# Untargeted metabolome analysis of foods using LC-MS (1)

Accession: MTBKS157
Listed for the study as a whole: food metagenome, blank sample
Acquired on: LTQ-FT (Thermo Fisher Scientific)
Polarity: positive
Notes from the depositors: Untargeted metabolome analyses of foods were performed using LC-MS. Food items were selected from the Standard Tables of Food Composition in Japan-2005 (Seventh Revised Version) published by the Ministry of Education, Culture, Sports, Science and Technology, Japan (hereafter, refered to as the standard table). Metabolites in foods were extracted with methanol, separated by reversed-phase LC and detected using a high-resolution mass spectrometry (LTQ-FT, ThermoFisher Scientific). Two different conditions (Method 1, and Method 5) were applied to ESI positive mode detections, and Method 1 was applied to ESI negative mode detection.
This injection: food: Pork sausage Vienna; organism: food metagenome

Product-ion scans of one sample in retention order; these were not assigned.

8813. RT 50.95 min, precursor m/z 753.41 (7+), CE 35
717.938 7
821.668 12
846.376 9
886.850 5
934.003 7
959.277 5
1904.010 6
1915.722 17
1941.469 9
1995.469 100

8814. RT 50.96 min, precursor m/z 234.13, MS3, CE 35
201.120 100

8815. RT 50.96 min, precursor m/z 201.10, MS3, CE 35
81.064 5
94.963 2
131.093 13
133.069 16
145.097 100
159.034 84
173.032 22
186.118 3

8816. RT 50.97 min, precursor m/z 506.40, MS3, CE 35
163.080 4
311.328 5
345.923 7
447.392 100

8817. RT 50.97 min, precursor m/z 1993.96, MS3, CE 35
1719.418 20
1922.318 21
1923.266 19
1934.344 20
1951.225 36
1959.602 85
1962.242 24
1968.363 20
1970.340 37
1981.420 100

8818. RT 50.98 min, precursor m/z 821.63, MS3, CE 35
630.614 37
656.378 8
686.228 56
768.462 100

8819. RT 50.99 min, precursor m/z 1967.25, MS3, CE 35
1784.626 34
1848.469 38
1862.125 43
1930.361 40
1938.519 38
1939.867 100
1955.107 66
1956.191 58
1961.270 57
1963.542 92

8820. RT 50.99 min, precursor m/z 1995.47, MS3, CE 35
1878.072 16
1889.008 100
1911.933 13
1949.361 39
1955.535 16
1956.436 17
1960.344 39
1981.795 15
1986.706 15
1990.567 36

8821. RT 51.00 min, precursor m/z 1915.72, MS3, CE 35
1237.604 10
1522.079 10
1789.464 12
1810.461 12
1822.572 13
1830.872 29
1837.938 26
1838.609 19
1893.600 18
1903.041 100

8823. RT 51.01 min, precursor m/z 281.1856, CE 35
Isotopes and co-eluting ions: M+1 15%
201.134 17
218.191 2
234.125 100
235.115 6

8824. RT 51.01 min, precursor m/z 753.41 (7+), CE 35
709.798 9
739.784 9
767.668 15
818.180 24
821.530 30
934.029 20
1819.092 14
1973.413 16
1995.260 13
1996.141 100

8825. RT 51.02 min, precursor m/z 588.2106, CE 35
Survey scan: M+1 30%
178.937 4
232.924 2
281.148 17
308.116 100
569.407 4
570.468 2

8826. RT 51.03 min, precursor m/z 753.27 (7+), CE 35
718.117 24
767.524 70
818.098 62
821.321 92
822.059 25
846.027 43
886.919 51
934.127 100
1977.405 81
1980.011 39

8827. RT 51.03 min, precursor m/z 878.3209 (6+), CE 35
718.130 17
767.508 13
846.099 9
901.499 9
927.750 17
934.107 70
934.931 11
958.926 100
1026.575 28
1930.514 14

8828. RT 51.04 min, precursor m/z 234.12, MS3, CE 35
201.078 100

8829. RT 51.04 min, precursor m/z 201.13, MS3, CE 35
83.472 3
95.140 2
107.070 6
130.950 3
133.145 7
145.019 100
157.247 3
158.236 4
158.940 65
173.083 20

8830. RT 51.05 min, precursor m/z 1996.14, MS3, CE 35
1872.969 3
1891.329 7
1900.135 26
1917.305 4
1927.697 6
1961.815 11
1966.144 3
1980.233 7
1985.312 13
1994.609 100

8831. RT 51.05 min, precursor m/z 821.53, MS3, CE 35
271.180 17
344.076 9
370.186 8
523.563 42
598.748 37
767.293 52
787.624 62
788.878 23
800.532 100
801.279 73

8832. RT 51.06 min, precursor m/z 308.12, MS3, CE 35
144.141 6
161.991 8
176.194 4
178.925 100
204.907 4
214.909 6
233.001 23
290.125 8

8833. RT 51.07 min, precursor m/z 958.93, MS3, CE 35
778.653 75
779.532 61
843.020 67
855.440 100
856.367 52
883.200 70
886.964 69
893.375 53
894.045 56
931.614 89

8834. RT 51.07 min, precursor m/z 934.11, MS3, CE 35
267.126 18
388.229 8
698.421 9
718.694 19
768.955 58
806.526 31
818.017 36
855.623 100
884.035 14
887.292 90

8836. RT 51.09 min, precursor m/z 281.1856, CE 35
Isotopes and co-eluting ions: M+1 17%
201.100 17
218.173 3
234.119 100
235.135 10

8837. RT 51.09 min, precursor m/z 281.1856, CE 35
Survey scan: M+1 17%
201.112 5
202.083 18
219.176 3
234.171 25
235.133 100
236.197 10

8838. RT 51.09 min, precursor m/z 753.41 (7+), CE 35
767.542 58
800.238 48
818.011 51
821.537 100
844.194 43
846.429 55
934.125 82
958.933 30
1972.092 66
1973.053 30

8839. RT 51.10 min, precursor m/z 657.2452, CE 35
355.150 18
380.253 7
492.226 21
520.192 100
576.702 2

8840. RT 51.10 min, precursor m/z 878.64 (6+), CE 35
717.948 17
934.055 100
958.808 84
959.552 22
1026.161 16
1026.815 16
1877.912 24
1925.956 55
1969.551 13
1985.078 89

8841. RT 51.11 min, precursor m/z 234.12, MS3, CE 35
201.125 100

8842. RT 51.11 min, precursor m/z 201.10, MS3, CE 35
94.861 3
107.053 6
116.990 3
120.913 3
130.974 10
133.111 12
145.064 100
159.074 80
173.165 26
186.111 7

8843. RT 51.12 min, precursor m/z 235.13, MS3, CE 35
202.173 100

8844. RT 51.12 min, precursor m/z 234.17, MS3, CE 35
201.052 100
216.147 2

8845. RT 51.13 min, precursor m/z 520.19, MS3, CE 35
217.087 25
295.186 5
323.172 6
329.135 6
355.189 73
380.160 100
492.268 42

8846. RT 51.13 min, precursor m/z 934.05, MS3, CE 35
279.627 31
421.850 39
576.144 31
703.537 29
761.183 43
849.419 58
855.654 100
887.095 25
893.675 82
910.932 48

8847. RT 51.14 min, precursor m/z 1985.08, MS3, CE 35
1876.539 16
1899.943 9
1915.951 10
1921.097 11
1934.071 6
1945.656 10
1953.215 100
1959.437 7
1979.957 30
1980.871 55

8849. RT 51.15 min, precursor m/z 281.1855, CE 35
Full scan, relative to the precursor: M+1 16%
201.183 10
202.215 15
234.157 46
235.119 100
236.220 9

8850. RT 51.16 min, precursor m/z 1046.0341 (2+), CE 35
775.432 24
943.500 27
1000.608 86
1001.618 38
1129.609 34
1242.757 49
1341.748 43
1342.834 26
1951.724 26
1963.192 100

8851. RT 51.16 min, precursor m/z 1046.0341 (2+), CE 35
775.564 42
902.323 58
1000.617 100
1129.660 43
1242.672 41
1341.756 57
1440.833 41
1881.871 54
1963.780 44
1983.490 56

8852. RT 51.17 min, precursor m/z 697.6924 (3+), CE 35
388.469 21
500.878 32
574.685 28
775.527 58
902.510 100
1091.383 26
1148.548 19
1316.495 20
1926.516 34
1977.742 33

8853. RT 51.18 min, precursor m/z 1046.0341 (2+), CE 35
1000.645 80
1001.605 100
1002.683 48
1130.635 34
1242.751 55
1243.796 46
1341.755 40
1342.781 48
1919.679 76
1961.078 34

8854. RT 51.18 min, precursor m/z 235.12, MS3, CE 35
202.110 100
218.037 5

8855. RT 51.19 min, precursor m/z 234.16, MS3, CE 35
110.288 2
159.149 2
201.123 100
202.121 3

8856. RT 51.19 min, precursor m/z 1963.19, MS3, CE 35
1690.021 27
1841.993 98
1904.589 13
1909.731 46
1924.030 21
1940.845 24
1942.702 100
1950.116 10
1956.033 14
1957.113 12

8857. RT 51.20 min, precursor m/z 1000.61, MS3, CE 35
488.703 10
492.746 20
758.320 22
775.591 14
841.546 17
869.455 30
887.017 18
887.652 100
982.680 24
983.772 96

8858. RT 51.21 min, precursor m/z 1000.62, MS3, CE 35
758.575 23
775.535 23
846.443 11
869.379 14
870.723 22
887.539 99
888.626 12
965.617 11
982.756 36
983.581 100

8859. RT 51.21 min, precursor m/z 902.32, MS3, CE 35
284.045 92
444.585 100
515.934 24
803.707 76
860.747 72

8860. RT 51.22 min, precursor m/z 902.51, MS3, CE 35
539.729 21
651.386 14
655.929 14
695.128 35
732.159 38
737.954 100
751.253 35
791.354 79
796.382 91
888.556 48

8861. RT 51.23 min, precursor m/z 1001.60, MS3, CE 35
342.181 6
612.291 8
683.481 6
684.476 6
759.485 7
775.752 32
776.627 9
888.497 100
983.564 13
984.696 42

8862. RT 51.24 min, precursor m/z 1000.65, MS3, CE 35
661.827 12
758.531 11
815.634 20
851.563 14
869.336 29
870.703 28
887.502 95
982.629 90
983.768 100
984.514 22

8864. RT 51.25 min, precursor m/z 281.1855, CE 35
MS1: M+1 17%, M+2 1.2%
201.165 10
202.201 14
219.231 2
234.175 51
235.104 100
236.209 9

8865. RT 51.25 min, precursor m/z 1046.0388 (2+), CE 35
775.442 37
1000.651 100
1001.576 53
1129.691 58
1242.787 52
1341.655 35
1342.871 38
1898.954 63
1964.941 86
1969.240 39

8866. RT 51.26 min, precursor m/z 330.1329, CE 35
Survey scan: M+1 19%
144.978 4
177.089 100

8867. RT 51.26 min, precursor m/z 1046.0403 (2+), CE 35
775.524 28
943.497 30
1000.569 100
1001.701 35
1129.610 68
1242.778 47
1341.778 54
1342.683 24
1440.906 34
1996.734 27

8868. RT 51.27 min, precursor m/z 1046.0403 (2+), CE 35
775.425 45
1000.587 100
1001.667 78
1129.651 42
1130.677 40
1243.752 61
1341.787 46
1342.821 60
1441.920 34
1984.260 41

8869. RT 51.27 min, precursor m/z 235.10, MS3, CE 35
202.094 100
218.208 3

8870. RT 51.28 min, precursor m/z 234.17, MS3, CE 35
60.764 37
201.083 100

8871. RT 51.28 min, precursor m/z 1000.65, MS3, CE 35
758.139 18
775.343 14
815.666 8
816.494 11
869.357 12
870.446 12
887.660 100
888.782 13
982.500 18
983.636 35

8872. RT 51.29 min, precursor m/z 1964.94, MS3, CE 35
1722.087 7
1836.742 14
1868.955 7
1870.022 3
1903.761 4
1912.063 27
1929.263 100
1942.384 6
1948.342 14
1950.542 11

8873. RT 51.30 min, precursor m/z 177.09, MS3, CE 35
144.900 100

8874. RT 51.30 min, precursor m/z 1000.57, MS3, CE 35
460.275 20
488.400 28
661.588 16
758.499 14
775.732 36
829.508 21
870.357 23
887.489 100
982.532 22
983.506 52

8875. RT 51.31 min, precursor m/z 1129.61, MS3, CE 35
884.432 18
1000.863 66
1016.591 16
1070.385 6
1111.750 100

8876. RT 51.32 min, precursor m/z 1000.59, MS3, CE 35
496.872 51
536.924 17
647.128 68
697.787 100
950.435 20

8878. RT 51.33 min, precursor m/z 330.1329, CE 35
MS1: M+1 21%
144.993 4
176.984 100

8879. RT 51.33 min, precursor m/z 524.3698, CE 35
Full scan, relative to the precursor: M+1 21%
184.079 15
506.463 100

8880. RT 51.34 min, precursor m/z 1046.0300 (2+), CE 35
775.582 12
902.253 17
943.634 10
1000.623 49
1001.570 16
1129.634 19
1242.727 13
1341.947 21
1938.418 10
1941.704 100

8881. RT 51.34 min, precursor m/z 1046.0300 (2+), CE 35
1000.552 30
1901.189 71
1928.909 46
1958.938 26
1972.567 41
1975.856 96
1988.588 25
1990.012 100
1990.648 26
1993.253 43

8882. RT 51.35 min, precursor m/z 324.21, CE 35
212.128 3
268.170 100

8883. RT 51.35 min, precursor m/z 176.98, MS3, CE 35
144.992 100

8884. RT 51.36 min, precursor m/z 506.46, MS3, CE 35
266.210 2
267.229 3
311.339 9
323.638 3
447.410 100
488.305 3

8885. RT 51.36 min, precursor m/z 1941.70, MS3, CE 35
1646.908 100
1844.439 96
1854.799 23
1894.340 21
1895.466 96
1901.001 76
1911.209 62
1912.618 29
1920.134 13
1931.184 14

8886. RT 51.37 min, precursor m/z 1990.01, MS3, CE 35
1845.738 49
1885.296 76
1891.731 66
1912.954 91
1915.812 51
1922.254 93
1962.607 64
1965.203 60
1980.999 100
1983.262 91

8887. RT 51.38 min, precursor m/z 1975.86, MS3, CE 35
1893.899 7
1913.228 14
1946.034 23
1946.763 18
1955.343 8
1957.876 51
1961.183 100
1962.830 72
1964.971 23
1968.232 99

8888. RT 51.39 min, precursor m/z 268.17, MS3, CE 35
212.026 100
252.162 5

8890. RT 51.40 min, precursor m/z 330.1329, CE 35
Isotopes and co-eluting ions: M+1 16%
145.018 3
176.984 100

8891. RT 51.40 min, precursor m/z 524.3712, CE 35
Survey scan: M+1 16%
154.949 2
184.023 25
226.974 4
281.283 3
282.227 2
506.425 100
507.802 4

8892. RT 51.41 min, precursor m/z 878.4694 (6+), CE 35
818.104 36
934.252 56
958.909 100
1874.611 32
1900.855 54
1918.202 52
1931.260 28
1942.670 31
1975.445 81
1995.267 46

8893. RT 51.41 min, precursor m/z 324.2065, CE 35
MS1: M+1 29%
268.137 100

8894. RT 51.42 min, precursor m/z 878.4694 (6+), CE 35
821.656 21
934.245 100
958.988 94
1026.514 30
1801.840 24
1845.248 34
1902.057 65
1961.979 29
1963.383 67
1985.129 48

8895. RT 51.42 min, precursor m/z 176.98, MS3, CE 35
144.910 100

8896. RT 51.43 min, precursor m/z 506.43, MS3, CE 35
311.362 7
315.181 3
447.317 100

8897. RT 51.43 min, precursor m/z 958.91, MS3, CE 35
519.860 17
564.310 16
624.818 30
643.641 17
655.616 16
855.266 18
860.438 16
893.613 44
919.957 100
933.936 77

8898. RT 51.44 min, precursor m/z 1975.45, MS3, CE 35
1882.801 13
1893.104 35
1909.713 21
1934.578 34
1938.642 78
1944.888 53
1962.780 68
1965.439 34
1968.410 29
1973.125 100

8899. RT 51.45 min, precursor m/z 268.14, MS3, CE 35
212.098 100
252.051 7

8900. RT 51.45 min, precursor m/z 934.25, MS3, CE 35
536.435 29
849.192 100

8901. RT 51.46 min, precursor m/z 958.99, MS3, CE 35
430.901 13
457.325 15
681.332 22
791.332 15
872.548 25
882.456 13
893.408 100
926.109 35
931.153 22
936.236 14

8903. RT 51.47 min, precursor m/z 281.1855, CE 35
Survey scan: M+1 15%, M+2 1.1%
201.152 16
218.198 2
234.157 100
235.208 9

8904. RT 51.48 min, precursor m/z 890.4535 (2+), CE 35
675.249 42
794.350 84
816.128 19
825.033 33
833.324 63
929.601 65
930.673 19
986.590 100
987.617 32
1087.600 47

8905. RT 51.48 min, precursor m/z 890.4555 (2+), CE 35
675.205 32
794.360 64
824.935 42
833.167 57
872.535 25
929.603 70
986.684 100
1087.633 44
1301.711 27
1492.482 23

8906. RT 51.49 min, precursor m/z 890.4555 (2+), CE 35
794.322 89
795.410 52
825.352 46
833.224 81
834.332 42
929.601 68
930.573 68
986.595 100
987.611 89
1088.769 48

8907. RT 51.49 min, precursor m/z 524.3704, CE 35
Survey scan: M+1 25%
184.173 12
487.977 2
496.427 2
506.497 100

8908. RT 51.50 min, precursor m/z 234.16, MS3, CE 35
201.095 100

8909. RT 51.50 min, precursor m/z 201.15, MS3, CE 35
80.981 3
116.970 8
131.035 13
133.051 13
145.049 100
157.188 3
158.184 3
159.149 61
173.144 16
186.082 5

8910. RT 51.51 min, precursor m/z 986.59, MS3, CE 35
775.771 10
794.589 14
832.678 30
838.658 14
855.614 22
873.653 100
950.512 19
951.689 13
968.604 81
969.655 68

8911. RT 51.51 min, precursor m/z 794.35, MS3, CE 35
316.340 16
362.062 17
461.034 35
478.922 20
580.267 19
665.763 10
675.326 66
693.279 42
758.318 9
776.434 100

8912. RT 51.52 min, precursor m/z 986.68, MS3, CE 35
661.265 9
681.463 30
699.516 8
832.711 13
855.615 43
856.818 14
873.482 100
951.486 34
968.663 64
969.613 86

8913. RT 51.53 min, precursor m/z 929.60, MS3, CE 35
752.589 9
756.602 15
781.228 17
782.361 17
798.577 32
799.628 18
816.545 100
894.442 15
911.850 30
912.625 76

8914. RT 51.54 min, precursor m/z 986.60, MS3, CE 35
495.462 10
813.121 12
815.523 18
856.534 34
873.567 100
874.837 14
908.441 12
950.755 10
968.555 15
969.440 43

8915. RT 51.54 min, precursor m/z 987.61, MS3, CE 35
534.748 12
776.441 15
833.605 13
857.245 13
873.711 28
874.659 78
951.720 17
952.563 23
969.699 86
970.558 100

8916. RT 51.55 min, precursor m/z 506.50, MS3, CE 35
162.785 3
283.189 2
447.391 100
464.907 2
469.838 4
479.469 3
494.236 5
495.060 4

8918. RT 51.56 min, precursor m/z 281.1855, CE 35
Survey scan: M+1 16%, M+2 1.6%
201.212 15
218.222 2
234.121 100
235.201 10

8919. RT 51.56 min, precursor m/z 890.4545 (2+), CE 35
675.214 44
794.346 82
825.188 34
833.278 75
929.565 87
930.646 20
986.580 100
987.592 27
1087.621 40
1492.526 26

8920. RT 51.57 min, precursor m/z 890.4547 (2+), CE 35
675.221 41
693.301 20
794.359 65
824.947 23
833.314 76
929.604 86
986.595 100
1087.688 48
1301.851 16
1492.657 26

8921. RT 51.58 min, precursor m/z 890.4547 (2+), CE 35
675.249 39
794.329 71
795.321 45
833.231 68
834.390 50
929.542 65
930.592 58
986.644 87
987.576 100
1088.668 40

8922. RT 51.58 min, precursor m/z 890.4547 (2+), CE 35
675.290 66
794.319 63
795.303 89
833.188 47
834.238 58
929.596 54
930.617 84
986.637 67
987.688 100
988.632 60

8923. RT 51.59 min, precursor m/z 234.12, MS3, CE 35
201.121 100

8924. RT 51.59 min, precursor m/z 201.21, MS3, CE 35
107.112 11
109.017 3
116.999 5
130.991 12
133.096 17
145.059 100
159.121 81
172.274 4
173.139 26
186.253 2

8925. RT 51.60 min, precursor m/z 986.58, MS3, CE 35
681.574 7
815.598 11
832.377 10
838.365 13
855.561 24
873.569 100
952.468 9
968.582 56
969.516 50
970.727 15

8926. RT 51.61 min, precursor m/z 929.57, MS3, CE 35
642.621 10
660.225 6
756.373 10
758.424 11
781.544 8
798.529 36
799.642 9
816.546 100
911.551 13
912.664 75

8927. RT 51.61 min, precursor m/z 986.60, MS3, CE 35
477.831 7
681.685 9
813.434 21
832.578 29
838.624 13
855.583 58
873.561 100
950.703 20
968.748 82
969.608 74

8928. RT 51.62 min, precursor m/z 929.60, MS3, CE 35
642.418 14
753.612 23
758.734 39
798.449 36
816.637 100
826.404 16
867.617 14
894.602 17
911.505 30
912.479 63

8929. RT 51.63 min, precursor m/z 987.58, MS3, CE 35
633.586 14
682.792 14
833.294 77
856.978 56
873.487 26
913.529 7
941.638 47
953.643 7
969.276 25
970.582 100

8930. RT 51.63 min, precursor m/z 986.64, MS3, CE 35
659.509 21
670.088 14
833.525 21
856.713 21
873.734 93
874.583 22
951.862 16
968.547 88
969.737 100
970.898 34

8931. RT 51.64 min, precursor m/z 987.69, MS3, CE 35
775.327 54
798.621 13
816.238 29
874.667 100
875.545 23
952.702 13
971.379 8

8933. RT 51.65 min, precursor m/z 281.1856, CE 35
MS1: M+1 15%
201.150 16
218.250 3
234.151 100
235.214 11

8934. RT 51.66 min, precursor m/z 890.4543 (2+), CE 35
675.271 29
693.213 21
794.267 67
833.238 63
929.538 73
986.612 100
987.555 26
1087.575 44
1301.794 17
1492.502 25

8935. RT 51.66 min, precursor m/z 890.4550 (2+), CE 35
675.300 37
794.332 85
815.947 35
824.961 30
833.256 75
929.649 100
986.633 95
1087.661 43
1301.786 25
1492.556 28

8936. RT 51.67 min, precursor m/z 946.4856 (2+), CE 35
575.272 9
775.391 41
793.254 7
830.616 8
880.942 7
892.306 100
1000.580 90
1099.656 15
1117.316 10
1604.501 20

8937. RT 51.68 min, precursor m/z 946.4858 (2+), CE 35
775.333 48
892.238 82
1000.576 100
1099.757 15
1117.270 23
1299.891 22
1400.602 13
1604.265 17
1604.941 12
1814.080 10

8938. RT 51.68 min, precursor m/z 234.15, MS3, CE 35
201.111 100

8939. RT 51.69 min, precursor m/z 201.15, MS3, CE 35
107.059 2
109.095 2
131.135 13
133.133 19
143.106 3
144.992 100
158.975 72
170.959 2
172.235 7
173.192 14
